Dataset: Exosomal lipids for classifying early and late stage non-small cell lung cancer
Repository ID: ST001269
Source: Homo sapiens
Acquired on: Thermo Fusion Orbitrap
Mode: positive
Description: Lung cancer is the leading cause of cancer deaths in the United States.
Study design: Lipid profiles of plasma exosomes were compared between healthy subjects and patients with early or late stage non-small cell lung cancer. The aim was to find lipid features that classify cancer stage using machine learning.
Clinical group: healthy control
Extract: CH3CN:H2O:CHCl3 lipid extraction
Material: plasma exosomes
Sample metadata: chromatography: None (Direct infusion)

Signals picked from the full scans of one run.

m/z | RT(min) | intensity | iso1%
404.914 | 0.96 | 3.6e4 | -
300.202 | 1.50 | 2.8e5 | -
832.241 | 1.50 | 4.1e4 | -
656.583 | 1.50 | 3.9e4 | -
829.724 | 1.59 | 1.0e5 | -
866.816 | 1.59 | 4.7e4 | -
904.745 | 1.59 | 3.7e4 | -
376.342 | 1.59 | 3.7e4 | -
902.817 | 1.86 | 4.4e5 | -
881.757 | 1.86 | 3.3e5 | -
855.741 | 1.86 | 2.8e5 | -
268.263 | 1.86 | 1.3e5 | -
286.310 | 1.86 | 6.3e4 | -
512.504 | 1.86 | 5.9e4 | -
898.734 | 1.86 | 4.4e4 | -
791.695 | 1.95 | 4.7e4 | -
736.645 | 2.04 | 5.1e4 | -
561.331 | 2.13 | 6.5e4 | -
853.805 | 2.22 | 1.9e5 | -
569.454 | 2.22 | 8.3e4 | -
801.694 | 2.22 | 7.4e4 | -
608.473 | 2.22 | 5.2e4 | -
594.601 | 2.22 | 5.1e4 | -
288.290 | 2.31 | 2.2e6 | 18
270.279 | 2.31 | 1.1e6 | 14
388.254 | 2.31 | 1.1e6 | 15
848.770 | 2.31 | 1.0e6 | -
432.280 | 2.31 | 1.0e6 | 18
476.307 | 2.31 | 9.8e5 | -
344.228 | 2.31 | 6.6e5 | -
520.333 | 2.31 | 6.1e5 | 25
316.321 | 2.31 | 5.9e5 | -
529.462 | 2.31 | 5.1e5 | 41
179.107 | 2.31 | 5.0e5 | -
333.204 | 2.31 | 3.8e5 | -
300.202 | 2.31 | 3.4e5 | -
239.149 | 2.31 | 3.0e5 | -
228.269 | 2.31 | 2.5e5 | -
516.302 | 2.31 | 2.5e5 | -
253.180 | 2.31 | 2.3e5 | -
258.279 | 2.31 | 2.2e5 | -
327.201 | 2.31 | 2.1e5 | -
256.175 | 2.31 | 2.0e5 | -
298.310 | 2.31 | 2.0e5 | -
304.285 | 2.31 | 1.9e5 | -
578.514 | 2.31 | 1.9e5 | 52
371.228 | 2.31 | 1.7e5 | -
665.461 | 2.31 | 1.5e5 | -
236.177 | 2.31 | 1.5e5 | -
313.201 | 2.31 | 1.3e5 | -
583.470 | 2.31 | 1.3e5 | 54
220.182 | 2.31 | 1.2e5 | -
285.170 | 2.31 | 1.2e5 | -
309.206 | 2.31 | 1.1e5 | -
217.084 | 2.31 | 1.1e5 | -
428.249 | 2.31 | 1.1e5 | -
332.316 | 2.31 | 9.8e4 | -
193.159 | 2.31 | 9.5e4 | -
349.178 | 2.31 | 9.3e4 | -
271.274 | 2.31 | 9.0e4 | -
258.170 | 2.31 | 8.3e4 | -
692.406 | 2.31 | 8.2e4 | -
209.154 | 2.31 | 8.0e4 | -
247.169 | 2.31 | 7.7e4 | -
167.070 | 2.31 | 7.6e4 | -
384.223 | 2.31 | 6.6e4 | -
300.290 | 2.31 | 6.5e4 | -
291.195 | 2.31 | 6.4e4 | -
223.096 | 2.31 | 5.6e4 | -
219.174 | 2.40 | 6.6e6 | 16
202.078 | 2.40 | 4.2e6 | -
193.122 | 2.40 | 4.2e6 | 12
195.102 | 2.40 | 3.6e6 | 11
221.154 | 2.40 | 2.0e6 | 13
244.263 | 2.40 | 1.4e6 | 14
209.117 | 2.40 | 8.2e5 | 10
255.159 | 2.40 | 8.2e5 | 16
286.274 | 2.40 | 8.0e5 | 19
279.232 | 2.40 | 7.0e5 | 13
249.185 | 2.40 | 6.9e5 | 10
283.190 | 2.40 | 4.9e5 | -
223.133 | 2.40 | 4.6e5 | -
272.295 | 2.40 | 4.4e5 | 19
692.480 | 2.40 | 4.1e5 | 38
217.159 | 2.40 | 3.9e5 | -
277.216 | 2.40 | 3.9e5 | -
225.112 | 2.40 | 3.4e5 | -
736.543 | 2.40 | 3.2e5 | 47
239.128 | 2.40 | 3.1e5 | -
331.224 | 2.40 | 3.1e5 | -
560.328 | 2.40 | 3.0e5 | -
694.496 | 2.40 | 2.9e5 | 45
161.096 | 2.40 | 2.9e5 | -
241.143 | 2.40 | 2.8e5 | -
251.164 | 2.40 | 2.8e5 | -
303.193 | 2.40 | 2.6e5 | -
271.154 | 2.40 | 2.5e5 | -
314.305 | 2.40 | 2.5e5 | -
604.354 | 2.40 | 2.5e5 | -
608.385 | 2.40 | 2.1e5 | -
